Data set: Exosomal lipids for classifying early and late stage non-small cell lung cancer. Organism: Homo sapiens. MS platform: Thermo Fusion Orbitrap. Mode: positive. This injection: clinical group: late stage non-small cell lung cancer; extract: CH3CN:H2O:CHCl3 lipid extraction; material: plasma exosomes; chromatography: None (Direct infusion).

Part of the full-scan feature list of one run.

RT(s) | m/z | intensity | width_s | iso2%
391 | 946.786 | 8.0e4 | 81 | -
397 | 907.772 | 3.6e5 | 43 | -
397 | 864.802 | 2.4e5 | 91 | -
397 | 590.726 | 1.0e5 | 215 | -
397 | 767.534 | 9.8e4 | 145 | -
397 | 565.362 | 9.4e4 | 124 | -
397 | 360.238 | 8.2e4 | 102 | -
397 | 823.679 | 7.6e4 | 221 | -
397 | 932.776 | 6.6e4 | 97 | -
397 | 227.164 | 6.6e4 | 54 | -
397 | 441.242 | 6.0e4 | 43 | -
402 | 924.801 | 5.7e5 | 70 | -
402 | 836.616 | 2.4e5 | 75 | -
402 | 575.717 | 1.1e5 | 339 | -
402 | 796.585 | 9.6e4 | 285 | -
402 | 415.212 | 9.6e4 | 307 | -
402 | 826.777 | 9.4e4 | 59 | -
402 | 665.606 | 9.0e4 | 237 | -
402 | 644.625 | 8.9e4 | 172 | -
402 | 898.798 | 8.7e4 | 70 | -
402 | 460.254 | 8.5e4 | 75 | -
402 | 610.540 | 8.5e4 | 156 | -
402 | 869.700 | 7.8e4 | 91 | -
402 | 706.538 | 7.3e4 | 97 | -
402 | 893.700 | 7.2e4 | 54 | -
402 | 356.069 | 7.2e4 | 70 | -
402 | 858.755 | 6.9e4 | 38 | -
402 | 739.650 | 6.5e4 | 54 | -
402 | 252.159 | 6.3e4 | 91 | -
407 | 877.805 | 6.6e6 | 86 | -
407 | 810.601 | 2.5e6 | 70 | -
407 | 851.789 | 2.3e6 | 124 | -
407 | 898.786 | 1.6e6 | 97 | -
407 | 879.741 | 1.4e6 | 97 | -
407 | 808.585 | 8.6e5 | 312 | -
407 | 890.817 | 3.5e5 | 269 | -
407 | 796.739 | 2.5e5 | 145 | -
407 | 634.753 | 8.9e4 | 188 | -
407 | 795.609 | 8.5e4 | 32 | -
407 | 815.700 | 7.9e4 | 145 | -
407 | 828.551 | 7.9e4 | 210 | -
407 | 410.472 | 7.2e4 | 27 | -
407 | 1217.076 | 7.1e4 | 59 | -
413 | 905.836 | 6.6e5 | 48 | -
413 | 764.574 | 6.2e5 | 54 | -
413 | 905.757 | 3.1e5 | 97 | -
413 | 750.559 | 2.9e5 | 70 | -
413 | 778.590 | 2.2e5 | 54 | -
413 | 793.609 | 1.2e5 | 102 | -
413 | 593.598 | 9.7e4 | 38 | -
413 | 304.248 | 7.7e4 | 129 | -
413 | 952.833 | 7.3e4 | 118 | -
413 | 663.769 | 6.6e4 | 54 | -
423 | 907.772 | 3.5e5 | 27 | -
423 | 590.392 | 1.1e5 | 307 | -
423 | 901.818 | 7.7e4 | 48 | -
423 | 652.412 | 7.5e4 | 102 | -
429 | 388.254 | 2.4e6 | 22 | -
429 | 529.462 | 1.9e6 | 22 | -
429 | 548.504 | 1.1e6 | 22 | -
429 | 300.202 | 9.5e5 | 91 | -
429 | 282.279 | 9.4e5 | 22 | -
429 | 327.201 | 7.1e5 | 22 | -
429 | 578.514 | 5.6e5 | 22 | -
429 | 516.302 | 4.8e5 | 22 | -
429 | 371.228 | 4.4e5 | 22 | -
429 | 472.275 | 4.0e5 | 22 | -
429 | 560.328 | 4.0e5 | 22 | -
429 | 473.399 | 3.7e5 | 27 | -
429 | 428.249 | 3.3e5 | 22 | -
429 | 564.447 | 3.2e5 | 22 | -
429 | 604.354 | 3.1e5 | 32 | -
429 | 608.473 | 3.0e5 | 27 | -
429 | 652.500 | 2.8e5 | 32 | -
429 | 594.509 | 2.8e5 | 16 | -
429 | 520.421 | 2.7e5 | 27 | -
429 | 477.310 | 2.7e5 | 75 | -
429 | 583.470 | 2.7e5 | 27 | -
429 | 564.499 | 2.4e5 | 32 | -
429 | 696.526 | 2.3e5 | 32 | -
429 | 256.263 | 2.0e5 | 32 | -
429 | 284.295 | 2.0e5 | 16 | -
429 | 476.395 | 1.8e5 | 22 | -
429 | 291.195 | 1.6e5 | 16 | -
429 | 606.546 | 1.5e5 | 16 | -
429 | 415.254 | 1.4e5 | 43 | -
429 | 697.658 | 1.1e5 | 129 | -
429 | 692.406 | 1.0e5 | 38 | -
429 | 376.319 | 9.5e4 | 129 | -
429 | 474.291 | 9.4e4 | 32 | -
429 | 312.326 | 8.8e4 | 70 | -
429 | 203.143 | 8.6e4 | 97 | -
429 | 1219.091 | 7.8e4 | 102 | -
429 | 337.329 | 7.0e4 | 59 | -
429 | 329.243 | 6.9e4 | 38 | -
434 | 909.788 | 1.2e5 | 81 | -
434 | 808.739 | 9.2e4 | 199 | -
434 | 1215.285 | 7.5e4 | 38 | -
434 | 573.161 | 6.9e4 | 38 | -
440 | 928.745 | 6.9e4 | 43 | -
445 | 810.601 | 1.8e6 | 22 | -
456 | 946.786 | 7.5e4 | 48 | -
456 | 220.182 | 7.1e4 | 59 | -
461 | 879.741 | 1.2e6 | 27 | -
461 | 410.472 | 8.3e4 | 59 | -
467 | 810.601 | 2.3e6 | 38 | -
467 | 924.801 | 5.5e5 | 43 | -
467 | 836.616 | 2.3e5 | 75 | -
472 | 826.777 | 7.5e4 | 22 | -
477 | 437.186 | 9.5e4 | 194 | -
477 | 669.180 | 7.0e4 | 38 | -
483 | 709.136 | 7.1e4 | 151 | -
488 | 879.741 | 1.1e6 | 22 | -
488 | 173.449 | 1.4e5 | 32 | -
488 | 635.880 | 9.3e4 | 145 | -
493 | 760.822 | 9.6e4 | 135 | -
499 | 235.206 | 7.7e4 | 118 | -
499 | 356.070 | 6.1e4 | 65 | -
504 | 706.538 | 6.0e4 | 38 | -
510 | 907.772 | 3.4e5 | 38 | -
510 | 560.872 | 8.4e4 | 129 | -
510 | 628.859 | 7.4e4 | 81 | -
515 | 898.786 | 1.4e6 | 102 | -
515 | 905.757 | 3.2e5 | 129 | -
515 | 796.739 | 2.4e5 | 48 | -
515 | 778.590 | 1.2e5 | 59 | -
515 | 427.378 | 8.0e4 | 38 | -
515 | 684.203 | 7.8e4 | 91 | -
515 | 949.805 | 7.5e4 | 70 | -
515 | 739.650 | 7.2e4 | 38 | -
515 | 299.314 | 7.0e4 | 54 | -
515 | 577.519 | 6.3e4 | 54 | -
520 | 851.789 | 1.9e6 | 43 | -
520 | 924.801 | 5.6e5 | 54 | -
520 | 905.836 | 5.5e5 | 91 | -
520 | 751.562 | 1.2e5 | 43 | -
520 | 431.388 | 8.6e4 | 118 | -
520 | 412.434 | 7.9e4 | 59 | -
520 | 952.833 | 7.6e4 | 38 | -
520 | 869.742 | 6.9e4 | 43 | -
520 | 280.097 | 6.4e4 | 43 | -
520 | 858.754 | 6.0e4 | 59 | -
526 | 781.557 | 7.5e4 | 38 | -
526 | 329.243 | 6.4e4 | 54 | -
526 | 643.527 | 5.5e4 | 32 | -
531 | 864.801 | 2.4e5 | 59 | -
531 | 229.199 | 7.5e4 | 129 | -
531 | 199.169 | 7.4e4 | 161 | -
531 | 610.540 | 6.9e4 | 43 | -
531 | 1215.466 | 6.8e4 | 48 | -
536 | 492.884 | 8.5e4 | 65 | -
542 | 850.554 | 6.8e4 | 113 | -
547 | 909.788 | 1.3e5 | 102 | -
547 | 561.041 | 9.1e4 | 118 | -
547 | 826.777 | 7.0e4 | 59 | -
547 | 645.558 | 6.4e4 | 48 | -
558 | 776.807 | 9.3e4 | 75 | -
558 | 267.195 | 5.7e4 | 48 | -
563 | 641.149 | 1.0e5 | 172 | -
563 | 304.248 | 8.4e4 | 86 | -
563 | 499.905 | 7.3e4 | 108 | -
569 | 808.585 | 8.0e5 | 43 | -
569 | 909.787 | 1.2e5 | 43 | -
569 | 371.316 | 7.7e4 | 54 | -
569 | 299.314 | 7.0e4 | 32 | -
574 | 877.805 | 6.4e6 | 113 | -
574 | 851.789 | 2.0e6 | 22 | -
574 | 905.836 | 6.0e5 | 54 | -
574 | 932.864 | 2.2e5 | 366 | -
574 | 302.269 | 6.8e4 | 48 | -
580 | 788.672 | 8.0e4 | 48 | -
580 | 227.164 | 6.6e4 | 81 | -
590 | 905.757 | 3.4e5 | 54 | -
596 | 877.805 | 5.8e6 | 48 | -
596 | 810.601 | 2.2e6 | 118 | -
596 | 905.836 | 5.9e5 | 43 | -
596 | 924.801 | 5.6e5 | 32 | -
596 | 836.616 | 2.5e5 | 91 | -
596 | 460.254 | 8.5e4 | 91 | -
606 | 796.739 | 2.3e5 | 75 | -
606 | 815.700 | 7.6e4 | 145 | -
